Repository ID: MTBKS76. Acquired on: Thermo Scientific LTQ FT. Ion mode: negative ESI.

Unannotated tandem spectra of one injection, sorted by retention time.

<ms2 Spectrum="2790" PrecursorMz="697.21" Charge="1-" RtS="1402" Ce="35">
<mz>347.86 454.18 459.96 493.99 533.38 535.12 537.92 541.31 575.23 592.99 594.00 599.36 601.44 619.02 628.80 633.54 638.82 640.75 649.05 650.08 650.70 651.39 652.23 653.00 653.96 659.19 678.95 680.09</mz>
<intensity>937 117 289 186 211 187 330 289 181 650 217 999 205 323 253 118 199 260 444 718 480 312 162 432 382 128 424 165</intensity>
</ms2>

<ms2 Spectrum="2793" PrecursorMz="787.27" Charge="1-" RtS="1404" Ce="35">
<mz>416.93 514.93 578.28 578.93 649.36 702.72 718.40 719.27 739.32 740.58 741.65 769.65</mz>
<intensity>24 21 58 992 42 26 94 41 41 999 81 33</intensity>
</ms2>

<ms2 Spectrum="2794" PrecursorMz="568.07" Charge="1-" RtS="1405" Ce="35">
<mz>206.96 218.99 304.08 324.95 344.97 347.87 348.78 405.11 407.09 430.47 440.48 483.14 484.15 498.83 499.97 500.71 508.58 510.85 520.03 520.76 521.73 522.84</mz>
<intensity>170 33 171 39 23 999 26 20 76 28 22 41 31 35 29 56 21 44 29 60 140 103</intensity>
</ms2>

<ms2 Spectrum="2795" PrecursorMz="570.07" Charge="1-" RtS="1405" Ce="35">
<mz>207.00 207.95 209.11 220.92 304.02 305.14 347.81 348.96 349.92 363.07 407.20 408.25 416.70 432.61 433.88 482.32 500.63 502.71 510.70 511.79 521.80 522.95 523.93 525.01 525.70 535.78 551.05</mz>
<intensity>163 31 31 69 165 44 999 320 130 24 58 28 30 40 20 22 48 156 41 35 29 121 155 59 26 26 24</intensity>
</ms2>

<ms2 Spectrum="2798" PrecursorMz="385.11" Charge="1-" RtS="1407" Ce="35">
<mz>160.95 178.89 222.99 247.13 248.25 265.02 266.15 277.08 295.00 296.07 316.72 324.97 325.93 326.92 338.76 347.97 348.81 367.00</mz>
<intensity>24 21 191 110 22 728 69 58 999 132 58 692 110 48 45 322 34 99</intensity>
</ms2>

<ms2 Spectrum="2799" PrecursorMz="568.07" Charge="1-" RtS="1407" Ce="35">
<mz>206.93 218.79 242.87 254.32 304.03 320.78 322.79 325.83 344.75 347.17 347.78 348.93 405.21 433.07 480.99 498.82 499.77 501.22 508.40 520.00 520.89 521.85 522.68 549.10</mz>
<intensity>225 75 47 21 211 21 20 25 34 56 999 53 40 24 29 35 28 52 87 34 120 137 43 50</intensity>
</ms2>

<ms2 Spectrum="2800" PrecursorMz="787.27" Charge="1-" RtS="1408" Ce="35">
<mz>417.27 440.73 548.50 578.40 579.02 582.48 611.00 627.97 649.46 650.25 651.80 702.04 707.15 719.08 719.95 725.84 738.29 739.66 740.70 741.69 757.77 767.30 769.16</mz>
<intensity>27 20 23 162 999 21 22 31 47 34 30 44 24 264 56 21 28 163 913 95 25 25 93</intensity>
</ms2>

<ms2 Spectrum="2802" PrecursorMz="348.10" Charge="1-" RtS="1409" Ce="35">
<mz>206.96 208.06 278.88 290.88 303.98 305.05</mz>
<intensity>989 41 35 278 999 61</intensity>
</ms2>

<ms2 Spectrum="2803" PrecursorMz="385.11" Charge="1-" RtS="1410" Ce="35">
<mz>222.97 247.07 264.99 266.01 277.07 294.95 296.05 316.79 325.01 326.08 326.97 338.21 347.79 348.90 367.07</mz>
<intensity>107 55 756 83 59 999 129 23 539 96 32 23 189 23 48</intensity>
</ms2>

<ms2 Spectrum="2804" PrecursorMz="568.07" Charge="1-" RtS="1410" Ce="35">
<mz>207.04 218.95 243.05 304.08 347.82 348.83 407.04 432.63 498.91 499.84 500.69 509.25 510.52 520.77 521.89 550.60</mz>
<intensity>203 59 34 282 999 55 32 25 24 49 64 50 25 109 175 22</intensity>
</ms2>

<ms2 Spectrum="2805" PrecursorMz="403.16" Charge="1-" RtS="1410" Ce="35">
<mz>197.13 241.02 242.13 334.98 342.93 384.86</mz>
<intensity>80 999 111 26 28 21</intensity>
</ms2>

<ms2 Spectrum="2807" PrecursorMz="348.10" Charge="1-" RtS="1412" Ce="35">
<mz>206.98 207.98 278.92 290.78 303.94 304.96</mz>
<intensity>985 31 46 310 999 53</intensity>
</ms2>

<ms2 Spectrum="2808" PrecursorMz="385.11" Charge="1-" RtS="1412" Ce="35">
<mz>223.06 247.03 264.99 266.10 277.11 295.02 296.06 325.06 326.09 347.79 348.95 367.03</mz>
<intensity>133 46 783 85 62 999 122 610 96 142 32 67</intensity>
</ms2>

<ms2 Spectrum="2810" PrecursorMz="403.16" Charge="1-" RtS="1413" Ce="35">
<mz>197.00 241.01 242.09 313.07 334.08 334.86 356.88</mz>
<intensity>97 999 104 21 24 32 27</intensity>
</ms2>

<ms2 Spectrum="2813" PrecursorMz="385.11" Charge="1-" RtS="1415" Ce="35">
<mz>222.99 247.08 264.98 266.11 277.07 294.99 296.08 325.01 326.04 347.83 348.90 367.00</mz>
<intensity>156 60 822 81 65 999 129 634 42 101 25 89</intensity>
</ms2>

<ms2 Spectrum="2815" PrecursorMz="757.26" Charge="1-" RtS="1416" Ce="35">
<mz>387.07 548.25 548.95 710.06 710.77 711.81 737.30 738.12 739.27</mz>
<intensity>32 72 752 408 999 27 40 46 35</intensity>
</ms2>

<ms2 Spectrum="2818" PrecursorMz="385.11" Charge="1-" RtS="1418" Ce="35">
<mz>223.07 247.04 265.00 266.08 276.96 294.95 296.08 325.01 325.97 347.85 366.98</mz>
<intensity>152 51 857 79 61 999 124 663 72 75 98</intensity>
</ms2>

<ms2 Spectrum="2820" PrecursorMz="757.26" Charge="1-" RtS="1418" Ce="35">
<mz>530.98 548.81 688.67 710.77 737.15 738.16</mz>
<intensity>31 562 33 999 60 23</intensity>
</ms2>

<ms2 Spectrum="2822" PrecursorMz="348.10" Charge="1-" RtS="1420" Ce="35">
<mz>206.94 208.01 278.84 290.81 304.04 305.14</mz>
<intensity>999 50 36 294 972 64</intensity>
</ms2>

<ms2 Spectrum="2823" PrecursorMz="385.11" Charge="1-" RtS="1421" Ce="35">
<mz>223.00 246.97 265.04 266.05 277.00 295.03 295.97 324.99 326.07 347.84 366.91</mz>
<intensity>139 43 768 91 51 999 124 605 80 66 56</intensity>
</ms2>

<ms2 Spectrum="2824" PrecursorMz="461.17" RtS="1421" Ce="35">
<mz>402.81 415.05 416.08</mz>
<intensity>135 999 106</intensity>
</ms2>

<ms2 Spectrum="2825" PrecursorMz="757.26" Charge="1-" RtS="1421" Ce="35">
<mz>531.14 548.84 696.10 710.15 710.80 711.53 712.31 713.11</mz>
<intensity>34 689 24 223 999 26 25 25</intensity>
</ms2>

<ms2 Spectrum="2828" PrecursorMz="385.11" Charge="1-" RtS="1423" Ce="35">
<mz>223.02 247.03 265.03 266.00 277.11 295.01 296.08 324.99 326.01 347.79 366.94</mz>
<intensity>142 32 801 83 63 999 127 606 56 87 74</intensity>
</ms2>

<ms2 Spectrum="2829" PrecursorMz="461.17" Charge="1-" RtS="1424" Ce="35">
<mz>402.84 403.87 414.94 416.03</mz>
<intensity>158 25 999 120</intensity>
</ms2>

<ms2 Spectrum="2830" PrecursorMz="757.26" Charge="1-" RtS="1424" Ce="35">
<mz>531.13 548.89 710.60 712.40</mz>
<intensity>25 704 999 30</intensity>
</ms2>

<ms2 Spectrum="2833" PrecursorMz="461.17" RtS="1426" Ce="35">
<mz>402.80 403.75 414.95 416.06</mz>
<intensity>187 29 999 139</intensity>
</ms2>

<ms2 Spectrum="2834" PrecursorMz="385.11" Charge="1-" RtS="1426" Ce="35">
<mz>223.08 224.02 247.07 264.98 266.10 276.99 294.94 296.05 316.91 325.00 325.97 347.79 349.05 366.94</mz>
<intensity>156 31 42 876 81 52 999 112 32 616 100 156 23 47</intensity>
</ms2>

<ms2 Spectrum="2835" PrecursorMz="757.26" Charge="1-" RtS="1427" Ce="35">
<mz>531.21 548.23 548.85 688.02 688.97 695.28 710.06 710.75 711.75 712.42 713.73 719.07 738.18</mz>
<intensity>42 83 703 37 20 27 177 999 36 42 40 21 22</intensity>
</ms2>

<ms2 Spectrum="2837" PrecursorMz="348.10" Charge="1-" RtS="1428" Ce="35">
<mz>206.97 207.93 278.81 290.84 303.97 305.11</mz>
<intensity>968 56 30 278 999 64</intensity>
</ms2>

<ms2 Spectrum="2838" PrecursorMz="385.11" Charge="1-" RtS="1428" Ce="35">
<mz>223.05 224.02 247.11 248.96 264.99 265.92 276.98 295.01 296.09 316.76 325.05 326.16 326.96 328.87 338.89 340.93 347.79 349.10 355.06 366.94</mz>
<intensity>176 28 45 31 837 83 58 999 128 43 630 76 30 22 32 24 256 72 24 87</intensity>
</ms2>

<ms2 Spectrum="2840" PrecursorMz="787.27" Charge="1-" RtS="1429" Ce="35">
<mz>578.85 719.07 740.65</mz>
<intensity>999 23 722</intensity>
</ms2>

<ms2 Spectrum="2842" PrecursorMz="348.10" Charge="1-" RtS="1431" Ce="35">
<mz>206.99 207.98 278.81 290.82 304.00 305.00</mz>
<intensity>935 32 28 256 999 47</intensity>
</ms2>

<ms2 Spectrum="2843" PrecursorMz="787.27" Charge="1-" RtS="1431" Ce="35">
<mz>578.86 718.75 740.61 741.51</mz>
<intensity>999 21 648 27</intensity>
</ms2>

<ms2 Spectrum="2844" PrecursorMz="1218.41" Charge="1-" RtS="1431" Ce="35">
<mz>366.94 385.06 427.17 468.93 487.00 675.01 692.86 693.99 752.83 753.81 754.43 795.10 796.11 836.89 838.00 854.96 856.02 897.17 914.95 916.04 957.16 958.22 999.01 1000.05 1016.97 1018.15 1077.02 1078.03</mz>
<intensity>41 111 85 40 31 73 639 171 616 167 32 307 134 369 199 383 97 30 967 267 247 80 337 123 279 104 999 286</intensity>
</ms2>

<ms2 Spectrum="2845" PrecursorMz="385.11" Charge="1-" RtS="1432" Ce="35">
<mz>223.14 246.96 248.93 265.02 266.07 267.00 277.00 278.08 294.99 296.09 316.82 317.70 324.99 325.97 326.73 339.88 347.84 348.91 366.99</mz>
<intensity>130 46 20 876 96 27 71 22 999 144 65 28 625 99 36 27 392 50 58</intensity>
</ms2>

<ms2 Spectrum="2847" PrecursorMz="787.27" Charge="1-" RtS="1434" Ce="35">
<mz>417.10 578.83 740.11 740.75</mz>
<intensity>21 999 167 514</intensity>
</ms2>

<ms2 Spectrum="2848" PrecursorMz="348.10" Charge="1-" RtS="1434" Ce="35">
<mz>206.99 208.07 278.91 290.94 303.98 305.12</mz>
<intensity>975 32 33 273 999 39</intensity>
</ms2>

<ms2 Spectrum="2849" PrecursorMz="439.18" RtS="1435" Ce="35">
<mz>218.96 286.73 393.01 394.04</mz>
<intensity>206 26 999 173</intensity>
</ms2>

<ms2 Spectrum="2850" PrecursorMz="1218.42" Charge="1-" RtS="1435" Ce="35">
<mz>366.86 385.01 427.01 529.15 675.32 692.91 694.04 752.86 753.99 795.04 796.11 836.96 837.91 854.93 856.22 871.22 897.22 914.90 916.04 957.07 958.10 999.06 1000.10 1012.09 1017.04 1018.13 1077.03 1078.13</mz>
<intensity>39 87 74 30 27 528 198 503 172 350 114 280 84 438 108 26 62 636 236 277 140 326 80 32 198 116 999 279</intensity>
</ms2>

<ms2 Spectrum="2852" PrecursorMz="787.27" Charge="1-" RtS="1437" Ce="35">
<mz>578.86 740.00 740.71</mz>
<intensity>999 98 538</intensity>
</ms2>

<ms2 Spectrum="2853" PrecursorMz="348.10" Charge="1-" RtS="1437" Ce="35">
<mz>206.98 207.97 278.79 290.78 304.00 305.04</mz>
<intensity>967 37 37 302 999 57</intensity>
</ms2>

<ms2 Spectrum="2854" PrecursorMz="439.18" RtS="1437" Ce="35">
<mz>218.82 393.04 394.11</mz>
<intensity>175 999 162</intensity>
</ms2>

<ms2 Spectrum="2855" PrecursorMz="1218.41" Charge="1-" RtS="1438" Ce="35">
<mz>367.07 385.02 427.20 469.07 692.98 693.96 735.24 752.81 753.81 795.05 795.95 836.98 837.86 854.93 855.99 897.21 914.94 916.09 957.23 958.21 994.27 999.01 999.93 1013.06 1017.08 1018.04 1077.11 1078.08</mz>
<intensity>62 151 71 39 636 126 30 607 121 308 98 218 101 461 93 78 906 303 270 111 31 253 105 36 265 149 999 365</intensity>
</ms2>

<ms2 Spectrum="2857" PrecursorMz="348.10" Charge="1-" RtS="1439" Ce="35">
<mz>206.97 208.10 278.94 290.92 303.99 305.03</mz>
<intensity>969 32 32 300 999 45</intensity>
</ms2>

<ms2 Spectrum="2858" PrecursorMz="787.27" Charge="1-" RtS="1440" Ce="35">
<mz>578.90 649.42 740.01 740.68</mz>
<intensity>999 21 166 548</intensity>
</ms2>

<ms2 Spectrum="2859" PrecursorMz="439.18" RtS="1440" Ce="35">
<mz>160.93 218.95 393.03 394.17</mz>
<intensity>25 138 999 166</intensity>
</ms2>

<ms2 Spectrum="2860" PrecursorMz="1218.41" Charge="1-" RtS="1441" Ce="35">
<mz>367.06 385.00 427.18 469.09 693.01 694.04 752.85 753.83 795.05 796.05 837.02 837.93 854.90 856.11 897.21 914.96 915.91 957.20 958.17 999.06 1000.16 1012.06 1017.09 1018.23 1077.00 1078.03 1106.58 1200.06</mz>
<intensity>60 97 50 28 460 94 552 156 349 83 247 92 456 48 35 757 260 261 70 245 96 53 204 77 999 311 23 32</intensity>
</ms2>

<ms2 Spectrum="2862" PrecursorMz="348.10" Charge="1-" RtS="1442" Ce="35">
<mz>207.00 208.07 278.91 290.88 304.06 305.11</mz>
<intensity>957 28 36 267 999 50</intensity>
</ms2>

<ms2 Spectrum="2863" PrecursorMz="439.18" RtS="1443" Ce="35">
<mz>218.94 393.02 394.08</mz>
<intensity>177 999 170</intensity>
</ms2>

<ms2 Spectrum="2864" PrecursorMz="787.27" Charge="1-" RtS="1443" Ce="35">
<mz>578.82 649.27 700.96 719.10 719.89 739.97 740.68 741.61 763.21 767.40</mz>
<intensity>999 45 21 61 23 49 551 47 26 28</intensity>
</ms2>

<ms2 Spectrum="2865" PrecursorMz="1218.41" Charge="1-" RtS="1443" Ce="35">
<mz>366.97 385.04 427.10 631.14 693.02 694.01 752.86 753.74 795.04 796.05 837.03 837.97 853.18 854.86 856.10 897.17 914.93 916.00 957.06 958.11 994.27 998.91 1000.20 1017.03 1018.04 1076.98 1078.03 1171.48</mz>
<intensity>33 97 69 41 547 71 516 192 253 161 217 71 30 497 105 47 692 221 310 85 29 348 137 294 126 999 282 32</intensity>
</ms2>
